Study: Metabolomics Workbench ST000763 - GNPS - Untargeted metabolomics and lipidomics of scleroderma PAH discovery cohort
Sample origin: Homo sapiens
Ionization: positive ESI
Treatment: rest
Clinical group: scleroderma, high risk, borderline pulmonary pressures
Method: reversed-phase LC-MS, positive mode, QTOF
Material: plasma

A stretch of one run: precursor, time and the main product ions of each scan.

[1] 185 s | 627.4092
59.0624(82); 219.1747(999); 237.1360(42); 283.1082(125)
433.3753(112); 434.3679(296); 567.3368(64); 592.4729(66)
610.4003(647); 610.4719(83)

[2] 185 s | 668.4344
309.2080(727); 310.2162(592); 323.2274(802); 324.2280(752)
383.2452(173); 569.3735(234); 607.4814(261); 608.5015(999)
651.3267(196); 668.4340(201)

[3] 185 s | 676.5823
100.1139(121); 329.2409(52); 330.2433(65); 331.2500(77)
557.1567(51); 616.1768(903); 616.4092(60); 616.4426(77)
617.1743(60); 676.5847(999)

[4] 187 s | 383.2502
322.2054(11); 323.2264(999); 324.2304(25); 325.2214(11)
341.2438(10); 383.2550(742)

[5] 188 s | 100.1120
53.0419(41); 55.0579(999); 58.0683(21); 83.0875(823)
100.1145(864)

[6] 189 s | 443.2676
309.2094(301); 322.2093(13); 323.2265(999); 341.2376(14)
383.2469(152); 383.2780(65); 443.2610(552)

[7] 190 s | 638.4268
59.0630(155); 294.2141(14); 363.1752(10); 526.1964(13)
582.2292(11); 582.2496(33); 593.3524(18); 593.3788(13)
621.3099(47); 638.4247(999)

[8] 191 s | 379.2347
213.0992(102); 219.1767(103); 236.1405(152); 280.0940(117)
336.1882(181); 337.1443(96); 338.1997(999); 361.3122(88)
361.3511(199); 379.2357(390)

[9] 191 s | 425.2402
80.9481(160); 323.2279(422); 324.2271(999); 343.1953(125)
365.2624(111); 367.2791(438); 384.2200(88); 384.2520(109)
384.2815(68); 425.2403(562)

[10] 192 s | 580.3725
100.1144(44); 219.1726(999); 444.3842(62); 520.3419(118)
522.3560(67); 527.4343(136); 544.4671(86); 545.4868(388)
562.4854(368); 563.4193(131)

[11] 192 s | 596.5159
219.1744(34); 279.2316(35); 403.3531(61); 431.3757(23)
525.4564(51); 543.4770(222); 560.4783(27); 561.4833(999)
579.4956(370); 596.5107(279)

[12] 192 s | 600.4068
133.0837(52); 219.1745(751); 220.1769(999); 221.1804(690)
222.1805(158); 415.2540(189); 582.4648(70); 583.3824(146)
583.5038(73); 600.4016(959)

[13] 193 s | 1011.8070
309.2107(39); 602.3467(37); 635.4720(34); 667.5150(856)
727.5380(61); 951.6140(69); 951.6907(65); 951.7315(98)
951.8086(28); 1011.8113(999)

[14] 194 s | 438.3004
113.0005(125); 169.0261(736); 239.1489(34); 393.2967(19)
421.2724(999); 421.3522(24); 438.2987(362)

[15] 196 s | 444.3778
59.0627(377); 100.1128(26); 310.2156(27); 323.2282(74)
324.2308(224); 384.2500(42); 399.2514(50); 427.3017(46)
427.3765(24); 444.3806(999)

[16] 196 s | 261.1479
98.9758(999); 99.9797(157); 140.0048(307); 141.0041(253)
141.0383(93); 159.0006(198); 159.0293(296); 160.0042(224)
160.0338(293); 201.0200(139)

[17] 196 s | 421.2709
112.9979(145); 169.0246(845); 256.9949(91); 314.0138(53)
322.3126(43); 330.1642(43); 338.9751(44); 403.2363(48)
404.2339(96); 421.2715(999)

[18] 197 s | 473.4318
59.0618(156); 88.0756(49); 88.1124(533); 301.1298(80)
353.2374(92); 413.2661(999); 414.2674(160); 420.4034(54)
455.4013(56); 473.4278(485)

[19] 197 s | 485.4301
83.0897(37); 88.1146(50); 100.1122(650); 198.1904(46)
323.2280(110); 324.2318(37); 326.2827(59); 444.2584(138)
450.4044(174); 485.4319(999)

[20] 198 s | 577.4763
119.0870(76); 405.3736(82); 419.3838(85); 435.3482(121)
449.3626(49); 531.2747(44); 532.2764(293); 541.4497(83)
559.4728(619); 577.4807(999)

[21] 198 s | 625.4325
432.3886(99); 508.4088(47); 521.2065(75); 562.4908(44)
565.2081(72); 565.2430(107); 565.2632(39); 565.3507(122)
607.4587(30); 625.4308(999)

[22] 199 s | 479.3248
59.0628(52); 88.0770(34); 88.1131(999); 89.1160(232)
413.2680(11); 479.3291(166)

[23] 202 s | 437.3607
149.0227(592); 150.0271(260); 167.0335(131); 168.0364(56)
279.1589(93); 280.1622(107); 355.2532(51); 391.2822(89)
392.2872(999); 419.3489(60)

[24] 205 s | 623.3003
59.0620(79); 101.1062(15); 233.0706(9); 481.2295(8)
563.1907(14); 563.2072(27); 563.2962(18); 563.3666(18)
605.5090(9); 623.3029(999)

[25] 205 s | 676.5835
100.1127(101); 557.1694(89); 559.4702(45); 577.4839(57)
616.1747(999); 616.2134(33); 616.3899(49); 616.4247(100)
617.1798(65); 676.5871(846)

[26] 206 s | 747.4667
276.0980(175); 382.1429(85); 438.2012(140); 506.1935(329)
562.2538(382); 600.3083(156); 618.3174(999); 674.3812(440)
730.4445(231); 747.4713(786)

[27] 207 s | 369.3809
88.1143(31); 123.1152(17); 197.1293(20); 199.1212(33)
214.1574(20); 267.2624(20); 268.1301(25); 282.1791(52)
324.3257(701); 369.3839(999)

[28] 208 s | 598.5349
219.1731(159); 220.1747(113); 281.2418(60); 282.2488(66)
527.4797(302); 545.4911(999); 563.4993(632); 581.3843(66)
581.5062(356); 598.5382(164)

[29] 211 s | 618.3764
88.0783(7); 88.1132(240); 119.0836(8); 413.2662(9)
441.3250(6); 531.2822(32); 559.1539(8); 577.1912(9)
601.3213(6); 618.3777(999)

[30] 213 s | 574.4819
277.2138(131); 279.2293(165); 413.2666(28); 415.3594(29)
469.3642(30); 473.3612(137); 521.4407(37); 539.4448(145)
557.4514(999); 574.4744(848)

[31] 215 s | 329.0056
98.9845(797); 139.0090(53); 174.9915(433); 176.9888(156)
228.1400(52); 250.9987(126); 252.9966(474); 270.1424(68)
312.2914(105); 329.0054(999)

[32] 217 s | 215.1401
85.0418(116); 113.9511(881); 131.0819(262); 131.9601(122)
154.9762(795); 155.9985(133); 173.0930(122); 173.1280(630)
198.1321(268); 215.1427(999)

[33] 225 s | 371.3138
59.0636(382); 88.1116(217); 111.0435(289); 129.0547(637)
147.0632(280); 241.1808(202); 259.1875(310); 354.1926(275)
354.3440(183); 371.3086(999)

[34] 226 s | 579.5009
223.0555(32); 279.2321(69); 407.3730(44); 433.3723(26)
467.1298(58); 523.2065(51); 543.4829(48); 561.4863(527)
562.4984(26); 579.4968(999)

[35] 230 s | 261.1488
98.9765(999); 99.9803(260); 139.9993(256); 141.0056(247)
158.9985(201); 159.0324(183); 159.9982(156); 160.0337(196)
201.0252(167); 201.0600(198)

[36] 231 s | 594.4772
100.1130(57); 279.2321(716); 405.3615(57); 477.3942(174)
523.4515(85); 541.4496(113); 559.4714(725); 577.2870(90)
577.4843(493); 594.4842(999)

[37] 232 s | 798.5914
113.1329(18); 149.0228(172); 167.0334(56); 184.0722(24)
261.1473(35); 279.1584(81); 391.2843(999); 408.3084(33)
780.5502(91)

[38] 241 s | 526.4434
88.1129(332); 327.2082(87); 375.2528(42); 473.4202(32)
473.4404(68); 481.3686(32); 491.4348(54); 509.3993(46)
509.4291(67); 526.4443(999)

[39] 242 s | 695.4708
219.1732(235); 408.2616(41); 433.1299(38); 489.1743(76)
580.5366(999); 635.3590(46); 635.4218(40); 678.4523(94)
678.5078(40); 695.4770(196)

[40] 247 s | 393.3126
71.0875(44); 113.1312(37); 149.0230(887); 150.0264(999)
151.0283(515); 167.0352(116); 168.0363(123); 169.0400(92)
280.1665(32); 281.1690(124)

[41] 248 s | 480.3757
88.1136(400); 89.1160(143); 153.0538(38); 280.1975(41)
374.3318(24); 420.3513(191); 462.3572(49); 462.3733(33)
463.3709(29); 480.3826(999)

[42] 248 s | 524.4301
184.0729(55); 279.1996(47); 293.2111(54); 391.3150(88)
419.3514(217); 461.3583(55); 461.3790(61); 479.3742(999)
489.4270(65); 524.4331(281)

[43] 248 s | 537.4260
59.0629(144); 88.1127(13); 147.1008(17); 385.2889(12)
416.0301(11); 417.2677(16); 433.2946(48); 477.2631(19)
479.3576(12); 537.4232(999)

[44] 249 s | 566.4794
88.1133(226); 147.1139(18); 161.1311(18); 243.2103(20)
369.3507(757); 420.3065(16); 461.3651(18); 479.3679(40)
549.4759(16); 566.4716(999)

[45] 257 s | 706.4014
88.0785(40); 88.1133(224); 184.0717(41); 316.1575(36)
413.2648(49); 621.3868(53); 621.4308(30); 646.1283(33)
648.4852(56); 706.4006(999)

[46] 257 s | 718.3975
184.0731(292); 413.2663(51); 463.3409(65); 617.1896(50)
658.2972(52); 669.4880(52); 700.5490(67); 701.2067(53)
701.2590(80); 718.3987(999)

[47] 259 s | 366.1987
88.1134(454); 181.0600(57); 201.0464(85); 223.1108(98)
265.1353(57); 279.0935(999); 282.1841(55); 283.1756(64)
324.1872(57); 349.2967(49)

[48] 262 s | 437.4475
88.1129(261); 149.0227(662); 150.0262(277); 167.0335(119)
279.1591(64); 280.1615(92); 350.3422(75); 391.2834(105)
392.2873(999); 437.4447(203)

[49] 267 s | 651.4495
184.0723(85); 198.0876(236); 219.1730(179); 220.0811(32)
261.1117(105); 416.2555(249); 606.3340(23); 634.3795(24)
634.4244(56); 651.4566(999)

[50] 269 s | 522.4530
88.1135(519); 132.1098(31); 132.1388(271); 184.0739(37)
361.3175(37); 435.2760(44); 435.3478(81); 445.3759(52)
487.3793(104); 522.4514(999)

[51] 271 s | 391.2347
57.0728(19); 71.0876(29); 113.1335(24); 121.0288(20)
149.0235(999); 167.0341(133); 261.1490(27); 279.1593(82)

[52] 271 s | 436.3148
71.0873(39); 113.1319(38); 149.0229(905); 167.0343(137)
261.1480(69); 279.1586(145); 363.1011(23); 391.2850(999)
419.1646(697); 419.3155(101)

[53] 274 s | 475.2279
147.0205(68); 165.0302(29); 335.1775(42); 361.0932(43)
362.0978(46); 363.1014(73); 417.1569(130); 418.1610(292)
419.1644(999); 475.2274(652)

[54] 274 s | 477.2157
215.1425(139); 223.0519(228); 243.1738(69); 271.2058(267)
279.1149(382); 305.0335(211); 335.1771(718); 361.0969(539)
417.1584(999); 477.2154(98)

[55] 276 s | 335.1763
149.0240(170); 213.1628(56); 223.0519(71); 243.1726(104)
256.9591(50); 271.2057(361); 279.1172(184); 281.1277(49)
283.1495(109); 335.1784(999)

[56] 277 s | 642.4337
385.2935(39); 505.3530(59); 512.1931(66); 513.1953(101)
568.2603(39); 569.2593(104); 624.3184(35); 625.3194(999)
625.4119(113); 642.4334(83)

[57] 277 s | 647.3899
184.0711(514); 241.1915(82); 530.3689(92); 587.4035(97)
647.3811(999)

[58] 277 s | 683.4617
454.1239(22); 500.4424(21); 510.1858(85); 511.1908(132)
566.2504(55); 567.2526(138); 621.3124(41); 622.3118(200)
623.3147(999); 624.4318(37)

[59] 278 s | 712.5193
88.1124(643); 89.1167(252); 92.0732(97); 621.3117(868)
622.3177(209); 643.2773(175); 644.2961(273); 694.3545(999)
695.4253(457); 712.5233(349)

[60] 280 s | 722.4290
100.1137(20); 101.1104(18); 102.1293(462); 433.1548(19)
453.1237(17); 509.1854(72); 565.2466(59); 621.3101(938)
720.1207(15); 722.4252(999)
